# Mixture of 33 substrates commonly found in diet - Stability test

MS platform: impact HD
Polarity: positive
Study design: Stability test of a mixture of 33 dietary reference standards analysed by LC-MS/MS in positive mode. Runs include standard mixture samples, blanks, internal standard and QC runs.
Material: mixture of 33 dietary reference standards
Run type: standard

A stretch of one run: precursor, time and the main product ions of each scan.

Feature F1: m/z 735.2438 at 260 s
strong (>30%): 177.0556
medium (5-30%): 145.0280 178.0603 219.0685 327.1196
weak (<5%): 137.0613 149.0610 151.0408 291.0639 361.1018 365.1433 391.1139 393.0909 393.1447

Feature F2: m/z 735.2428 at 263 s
strong (>30%): 177.0558
medium (5-30%): 145.0293 178.0594 219.0662 327.1240
weak (<5%): 117.0346 149.0634 220.0709 243.0658 297.1165 325.1042 328.1287 361.1039 367.1184

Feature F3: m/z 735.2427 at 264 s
strong (>30%): 177.0563
medium (5-30%): 145.0290 178.0593 219.0676 327.1278 369.1373
weak (<5%): 117.0358 137.0597 151.0726 285.1126 365.1388 367.2038 391.1163 622.0367

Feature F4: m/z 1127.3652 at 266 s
strong (>30%): 391.1167
medium (5-30%): 392.1205 409.1243 759.2256 760.2314 761.2255
weak (<5%): 393.1277 410.1296 571.1498 762.2249 763.2238 778.2392

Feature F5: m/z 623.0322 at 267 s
strong (>30%): 540.0065 623.0318
medium (5-30%): 331.9561 351.9604 393.9704 413.9788 415.9736 455.9887 475.9933 477.9898 541.0092 558.0153
weak (<5%): 353.9566 559.0207

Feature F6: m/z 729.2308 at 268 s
strong (>30%): 337.1076 361.1070 391.1179
medium (5-30%): 177.0558 337.1808 362.1079 365.1364 392.1218
weak (<5%): 339.1165

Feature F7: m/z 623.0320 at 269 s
strong (>30%): 477.9893 540.0070 623.0330
medium (5-30%): 289.9471 331.9556 393.9711 413.9769 415.9739 455.9879 457.9842 475.9955 541.0074 558.0174
weak (<5%): 351.9613

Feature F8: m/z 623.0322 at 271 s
strong (>30%): 477.9902 540.0060 623.0320
medium (5-30%): 331.9546 351.9610 393.9716 413.9773 415.9731 455.9891 475.9945 541.0095 558.0173
weak (<5%): 289.9448 457.9834

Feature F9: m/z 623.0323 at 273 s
strong (>30%): 477.9904 540.0066 558.0167 623.0323
medium (5-30%): 289.9454 331.9550 351.9611 393.9713 413.9776 415.9739 455.9883 457.9854 475.9944 541.0080

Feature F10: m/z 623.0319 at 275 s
strong (>30%): 477.9895 540.0069 558.0170 623.0322
medium (5-30%): 331.9550 351.9608 393.9710 413.9774 415.9729 455.9870 457.9832 475.9952 541.0094
weak (<5%): 353.9565

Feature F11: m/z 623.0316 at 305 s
strong (>30%): 477.9902 540.0064 623.0320
medium (5-30%): 289.9439 331.9537 351.9601 393.9709 413.9754 415.9724 455.9872 457.9832 475.9933 541.0120 558.0161

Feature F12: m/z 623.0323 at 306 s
strong (>30%): 477.9901 540.0068 558.0167 623.0326
medium (5-30%): 331.9535 351.9606 393.9716 413.9763 415.9734 455.9868 457.9843 475.9937 541.0106
weak (<5%): 289.9432

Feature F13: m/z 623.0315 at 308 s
strong (>30%): 477.9891 540.0062 558.0165 623.0324
medium (5-30%): 289.9438 331.9547 351.9618 353.9570 393.9707 413.9782 415.9726 455.9879 475.9960 541.0099

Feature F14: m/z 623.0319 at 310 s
strong (>30%): 477.9898 540.0062 558.0174 623.0320
medium (5-30%): 289.9443 331.9535 351.9606 393.9722 413.9770 415.9726 455.9867 457.9834 475.9936 541.0091

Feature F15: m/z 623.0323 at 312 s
strong (>30%): 477.9902 540.0062 558.0167 623.0328
medium (5-30%): 289.9430 331.9552 351.9615 393.9708 413.9781 415.9730 455.9889 457.9851 475.9948 541.0106

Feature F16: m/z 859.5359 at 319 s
strong (>30%): 859.5441
medium (5-30%): 771.4965
weak (<5%): 133.0898 177.1150 247.2019 707.6691

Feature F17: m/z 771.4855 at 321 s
strong (>30%): 771.4867

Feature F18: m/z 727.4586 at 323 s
strong (>30%): 727.4605
medium (5-30%): 337.1021
weak (<5%): 107.9673 267.1208 404.1753 413.2664 622.0251 639.4070

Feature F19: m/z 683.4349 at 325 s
strong (>30%): 622.0289 683.4341
medium (5-30%): 107.9673 623.0273
weak (<5%): 337.1097

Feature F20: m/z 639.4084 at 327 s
strong (>30%): 639.4032
medium (5-30%): 107.9691 621.1613 622.1520
weak (<5%): 204.0594 249.1122

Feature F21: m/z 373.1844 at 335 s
strong (>30%): 139.0227 162.1066 195.0852
medium (5-30%): 133.1007 147.0813 149.0972 151.0230 153.0391 161.0973 177.0919 178.0978 181.0688 196.0922 373.1846

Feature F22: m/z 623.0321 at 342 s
strong (>30%): 477.9900 540.0065 558.0167 623.0322
medium (5-30%): 331.9562 351.9607 393.9714 413.9774 415.9739 455.9879 457.9838 475.9941 541.0079
weak (<5%): 353.9555

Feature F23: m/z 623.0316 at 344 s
strong (>30%): 477.9899 540.0069 558.0158 623.0327
medium (5-30%): 331.9551 351.9595 353.9533 393.9718 413.9788 415.9738 455.9870 457.9841 475.9940 541.0071

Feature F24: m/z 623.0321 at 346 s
strong (>30%): 477.9892 540.0064 558.0167 623.0323
medium (5-30%): 331.9554 351.9633 393.9720 413.9774 415.9735 455.9881 457.9836 475.9944 541.0085
weak (<5%): 353.9550

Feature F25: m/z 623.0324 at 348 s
strong (>30%): 477.9912 540.0064 623.0328
medium (5-30%): 289.9445 331.9556 351.9621 393.9708 413.9802 415.9747 455.9893 475.9951 541.0103 558.0165
weak (<5%): 457.9836

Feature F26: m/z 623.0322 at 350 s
strong (>30%): 477.9894 540.0063 558.0172 623.0321
medium (5-30%): 331.9537 351.9608 393.9718 413.9768 415.9738 455.9875 475.9943 541.0075
weak (<5%): 457.9845 559.0198

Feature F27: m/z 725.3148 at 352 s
strong (>30%): 219.0664
medium (5-30%): 177.0553 220.0701
weak (<5%): 145.0299 178.0561 192.9442 195.0825 204.0433 221.0727 287.0764 327.1189 337.1032 343.1358 507.2548

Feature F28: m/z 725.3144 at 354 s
strong (>30%): 219.0665
medium (5-30%): 177.0560 220.0703
weak (<5%): 178.0609 192.9468 259.0962 312.1725 328.1265 337.1028 343.1328 685.4191 686.4445 725.3098

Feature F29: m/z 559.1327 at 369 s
strong (>30%): 559.1314
medium (5-30%): 225.0592 357.0644
weak (<5%): 132.1008 181.0852 223.0653 224.0644 226.0459 227.0387 235.2029 285.0075 287.0054 300.0656 302.0663

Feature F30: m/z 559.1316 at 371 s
strong (>30%): 559.1328
medium (5-30%): 223.0657 224.0681 225.0668 301.0620 357.0707
weak (<5%): 168.0612 285.0163 286.0155 300.0688 302.0613 356.0754 358.0628 373.1096

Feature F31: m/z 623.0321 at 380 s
strong (>30%): 477.9899 540.0059 558.0178 623.0322
medium (5-30%): 289.9427 331.9539 351.9607 393.9713 413.9782 415.9713 455.9882 475.9935 541.0099
weak (<5%): 353.9580

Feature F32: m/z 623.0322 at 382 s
strong (>30%): 477.9894 540.0062 623.0323
medium (5-30%): 289.9438 331.9543 351.9615 393.9725 413.9781 415.9720 455.9876 475.9944 541.0069 558.0161
weak (<5%): 457.9843

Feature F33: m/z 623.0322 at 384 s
strong (>30%): 477.9898 540.0064 623.0320
medium (5-30%): 331.9545 351.9620 393.9713 413.9764 415.9738 455.9868 457.9846 475.9930 541.0086 558.0164
weak (<5%): 289.9441

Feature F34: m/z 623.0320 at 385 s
strong (>30%): 477.9895 540.0060 623.0312
medium (5-30%): 331.9555 351.9612 393.9706 413.9773 415.9728 455.9889 475.9938 541.0096 558.0168
weak (<5%): 457.9858 478.9901

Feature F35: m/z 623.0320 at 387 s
strong (>30%): 477.9905 540.0059 558.0167 623.0319
medium (5-30%): 289.9438 331.9536 351.9621 393.9725 413.9783 415.9730 455.9886 475.9937 541.0082
weak (<5%): 457.9850

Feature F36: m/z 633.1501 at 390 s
strong (>30%): 633.1520
medium (5-30%): 285.0066 287.0117 300.0666 355.0658 356.0679 357.0698 358.0695 373.0964
weak (<5%): 223.0662 224.0636 225.0649 299.0682 301.0591

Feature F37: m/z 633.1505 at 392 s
strong (>30%): 633.1513
medium (5-30%): 223.0641 225.0623 285.0102 287.0096 299.0608 300.0615 301.0604 355.0727 356.0720 357.0698 358.0661 360.0329 361.0294

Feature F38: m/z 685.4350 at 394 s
strong (>30%): 685.4354
medium (5-30%): 683.4418
weak (<5%): 297.0992

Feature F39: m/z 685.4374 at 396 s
strong (>30%): 685.4370
medium (5-30%): 413.2662
weak (<5%): 293.1385 295.1128 295.1521 414.2704

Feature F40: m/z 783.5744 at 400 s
strong (>30%): 393.2990 413.2673
medium (5-30%): 394.3029 414.2706
weak (<5%): 301.1424 302.1464 395.3050 415.2762

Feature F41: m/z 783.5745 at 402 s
strong (>30%): 393.2988 413.2675
medium (5-30%): 394.3024 414.2717
weak (<5%): 301.1422 302.1487 395.3045 415.2747

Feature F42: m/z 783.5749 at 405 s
strong (>30%): 393.2984 413.2682
medium (5-30%): 301.1409 394.3016 414.2715
weak (<5%): 124.0887 189.0332 281.1714 302.1475 395.3021 415.2734 551.3304 607.3953 663.4565

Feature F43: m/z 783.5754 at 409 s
strong (>30%): 393.2992 413.2690
medium (5-30%): 124.0879 301.1435 394.3018 414.2707
weak (<5%): 395.3043 415.2744 495.2739 551.3312 607.3928 608.4053 663.4481 664.4567

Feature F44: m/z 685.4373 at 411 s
strong (>30%): 685.4362
medium (5-30%): 223.0659 285.0124 299.0642 355.0710 356.0692 359.0304 360.0305 371.1030 429.0876
weak (<5%): 167.0563 224.0654 225.0409 430.0894

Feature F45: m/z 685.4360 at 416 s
strong (>30%): 685.4365
medium (5-30%): 355.0720 359.0284
weak (<5%): 167.0589 223.0654 284.8129 285.0105 299.0654 301.0582 371.1012 372.0998 430.0923 683.4464

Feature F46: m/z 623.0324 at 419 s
strong (>30%): 477.9899 540.0061 623.0317
medium (5-30%): 289.9446 331.9549 351.9613 393.9703 413.9762 415.9736 455.9872 475.9925 541.0103 558.0157
weak (<5%): 395.9699

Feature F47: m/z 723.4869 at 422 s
strong (>30%): 495.2684 551.3281 607.3917 663.4565 685.4393 686.4390
medium (5-30%): 439.2035 496.2723 552.3352 553.3329 608.3933 609.3939 664.4529 687.4467

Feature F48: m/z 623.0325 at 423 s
strong (>30%): 477.9897 540.0064 623.0324
medium (5-30%): 331.9537 351.9608 393.9718 413.9774 415.9725 455.9872 475.9938 541.0088 558.0161
weak (<5%): 457.9824 478.9919

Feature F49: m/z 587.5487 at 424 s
strong (>30%): 587.5485
medium (5-30%): 318.9178 558.0189
weak (<5%): 310.3168 361.9398 363.1631 455.9839 475.9992 559.0281 565.9128 579.9186 581.9202

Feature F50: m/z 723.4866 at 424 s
strong (>30%): 495.2664 551.3305 607.3926 663.4550 685.4351 686.4427
medium (5-30%): 439.2067 496.2698 552.3324 553.3418 608.3975 609.3994 664.4528 665.4594

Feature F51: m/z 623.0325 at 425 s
strong (>30%): 540.0060 558.0172 623.0324
medium (5-30%): 289.9458 331.9551 351.9598 393.9705 413.9778 415.9738 455.9865 475.9943 477.9894 541.0087
weak (<5%): 457.9831

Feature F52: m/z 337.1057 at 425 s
strong (>30%): 114.0901 121.1038 145.0289 147.0443 147.1176 256.2664 258.8685 266.1880

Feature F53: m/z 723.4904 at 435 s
strong (>30%): 495.2659 551.3316 607.3937 608.3928 663.4579 685.4354 686.4375
medium (5-30%): 439.2025 496.2747 552.3342 553.3336 664.4554 687.4409
weak (<5%): 609.4025

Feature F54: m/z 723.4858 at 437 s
strong (>30%): 495.2654 551.3286 607.3905 663.4528 685.4373
medium (5-30%): 439.2057 496.2681 552.3335 553.3378 608.3907 664.4543 686.4404
weak (<5%): 587.5545 687.4446

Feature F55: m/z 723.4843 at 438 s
strong (>30%): 495.2639 551.3278 607.3907 663.4529 685.4368
medium (5-30%): 439.2034 496.2720 552.3338 608.3948 664.4584 686.4395
weak (<5%): 553.3359 665.4601 721.5944

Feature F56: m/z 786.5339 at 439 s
strong (>30%): 124.0880 607.3914 663.4528
medium (5-30%): 125.0905 204.9183 495.2671 496.2729 551.3284 552.3325 553.3366 608.4033 664.4581 783.1887 784.1771

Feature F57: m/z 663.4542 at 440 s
strong (>30%): 495.2663 551.3265 607.3940
medium (5-30%): 439.2035 440.2029 496.2680 497.2742 552.3324 553.3339 608.3967 663.4547
weak (<5%): 118.0872 176.0680 549.2487

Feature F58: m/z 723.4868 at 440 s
strong (>30%): 551.3299 607.3909 685.4341
medium (5-30%): 495.2675 496.2692 552.3353 608.3953 663.4558 664.4613 686.4376
weak (<5%): 439.2049 553.3375 609.3970 687.4415

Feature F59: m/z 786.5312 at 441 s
strong (>30%): 124.0882 607.3926
medium (5-30%): 125.0949 495.2680 496.2681 551.3281 552.3318 608.3995 663.4546 664.4526
weak (<5%): 105.0715 123.0924 609.3891 609.4230

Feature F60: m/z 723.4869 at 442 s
strong (>30%): 495.2659 551.3287 607.3909 685.4363
medium (5-30%): 439.2095 496.2685 552.3315 608.3960 663.4544 664.4526 686.4391
weak (<5%): 665.4597 687.4440 721.3969

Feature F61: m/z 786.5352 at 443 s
strong (>30%): 124.0882 551.3286 607.3922 608.3991 663.4559
medium (5-30%): 125.0923 495.2707 496.2817 552.3324 664.4620
weak (<5%): 118.0869 559.5294

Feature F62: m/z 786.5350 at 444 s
strong (>30%): 124.0878 551.3298 607.3914 663.4551
medium (5-30%): 122.0960 123.0939 125.0950 495.2675 496.2729 552.3328 608.3928 609.3952 664.4575 665.4628

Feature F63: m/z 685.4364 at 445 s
strong (>30%): 685.4355
weak (<5%): 519.2615 683.4261

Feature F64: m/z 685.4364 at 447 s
strong (>30%): 685.4364
weak (<5%): 684.4423

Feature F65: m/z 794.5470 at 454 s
strong (>30%): 495.2679 551.3307 607.3940 608.3940 663.4553 664.4580
medium (5-30%): 130.1582 132.1035 132.1409 439.2093 496.2717 552.3318 553.3348 665.4636

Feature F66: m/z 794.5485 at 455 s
strong (>30%): 132.1024 495.2703 551.3284 607.3911 608.3947 663.4557 664.4552
medium (5-30%): 130.1590 131.1185 132.1399 297.1277 496.2727 552.3313 665.4704

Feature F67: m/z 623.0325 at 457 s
strong (>30%): 477.9909 540.0055 623.0333
medium (5-30%): 287.9482 289.9449 331.9544 393.9721 413.9758 415.9740 455.9890 475.9910 541.0085 558.0164 559.0184

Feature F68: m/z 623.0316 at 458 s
strong (>30%): 477.9892 540.0074 558.0161 623.0307
medium (5-30%): 289.9433 331.9552 351.9594 353.9595 393.9707 413.9754 415.9736 455.9859 475.9923 541.0096

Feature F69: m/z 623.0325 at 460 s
strong (>30%): 540.0065 623.0315
medium (5-30%): 331.9565 393.9708 413.9756 415.9749 455.9885 475.9938 477.9899 541.0070 558.0186
weak (<5%): 290.9292 351.9601 457.9821

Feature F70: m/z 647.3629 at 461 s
strong (>30%): 647.3640
weak (<5%): 137.0575 608.4095 609.4394

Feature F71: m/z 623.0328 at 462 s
strong (>30%): 540.0063 623.0315
medium (5-30%): 331.9531 351.9603 393.9686 413.9817 415.9746 455.9861 475.9924 477.9889 513.2579 541.0095 558.0160
weak (<5%): 478.9923

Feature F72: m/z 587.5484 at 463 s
strong (>30%): 587.5483
weak (<5%): 123.0418 255.1134 418.2569 474.3118 531.3767 558.0213 562.9144 565.9119 579.9287 585.4002 585.4531 585.5181 586.0456

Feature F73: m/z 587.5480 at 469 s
strong (>30%): 587.5504
medium (5-30%): 418.2528 474.3161 475.3187 530.3813
weak (<5%): 196.9957 311.1490 318.9170 531.3673 547.8990 565.9186 585.4623 585.5275 586.0288

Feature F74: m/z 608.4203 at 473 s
strong (>30%): 608.4225
medium (5-30%): 80.9501 86.0987 154.0845 284.8109 355.9272 471.3000
weak (<5%): 107.9682 211.0898

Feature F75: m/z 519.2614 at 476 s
strong (>30%): 519.2592
weak (<5%): 132.1076 197.0819 461.3257 517.3129 517.3883 517.4576

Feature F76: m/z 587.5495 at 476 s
strong (>30%): 587.5508
medium (5-30%): 565.9118 585.4703
weak (<5%): 137.0586 197.0833 237.1121 295.1568 474.3152 547.9001 561.9136 579.9304 580.9294

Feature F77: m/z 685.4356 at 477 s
strong (>30%): 685.4357
weak (<5%): 685.5551

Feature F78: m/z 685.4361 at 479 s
strong (>30%): 685.4357
weak (<5%): 683.4291

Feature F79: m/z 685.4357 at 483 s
strong (>30%): 685.4360

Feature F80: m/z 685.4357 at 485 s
strong (>30%): 685.4356

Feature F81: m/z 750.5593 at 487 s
strong (>30%): 86.0984 88.1140 663.4522
medium (5-30%): 84.0841 90.0912 107.9655 495.2643 496.2635 551.3291 552.3322 607.3962 608.4039 664.4554

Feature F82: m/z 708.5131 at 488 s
strong (>30%): 495.2677 551.3276 607.3909 608.3964 663.4520 664.4581
medium (5-30%): 439.2006 496.2672 497.2749 552.3271 553.3395 609.4005 665.4606 687.4633

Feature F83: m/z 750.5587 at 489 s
strong (>30%): 86.0985 88.1138 663.4553
medium (5-30%): 495.2665 496.2721 551.3276 552.3319 607.3903 608.3919 664.4578 685.4406
weak (<5%): 84.0848 87.1000 181.0867

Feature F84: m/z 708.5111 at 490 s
strong (>30%): 495.2675 551.3285 607.3912 608.3973 663.4528 664.4584
medium (5-30%): 439.2057 496.2679 497.2736 552.3357 553.3282 609.4000 665.4601
weak (<5%): 687.4727

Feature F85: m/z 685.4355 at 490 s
strong (>30%): 685.4355

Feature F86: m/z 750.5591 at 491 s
strong (>30%): 86.0988 88.1138
medium (5-30%): 89.1157 495.2641 496.2706 551.3299 552.3328 607.3943 608.3952 663.4536 664.4507
weak (<5%): 84.0821 439.1971 685.4421

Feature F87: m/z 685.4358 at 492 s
strong (>30%): 685.4355

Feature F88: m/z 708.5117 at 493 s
strong (>30%): 495.2657 551.3278 607.3929 608.3948 663.4537
medium (5-30%): 439.2105 496.2718 552.3314 553.3387 609.4005 664.4580 665.4620
weak (<5%): 706.5048 708.5130

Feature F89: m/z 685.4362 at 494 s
strong (>30%): 685.4359

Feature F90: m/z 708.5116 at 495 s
strong (>30%): 495.2657 551.3297 552.3330 607.3920 608.3932 663.4564 664.4570
medium (5-30%): 439.2092 496.2707 553.3371 609.4003
weak (<5%): 497.2747 665.4643 687.4727

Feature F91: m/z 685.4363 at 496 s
strong (>30%): 685.4361
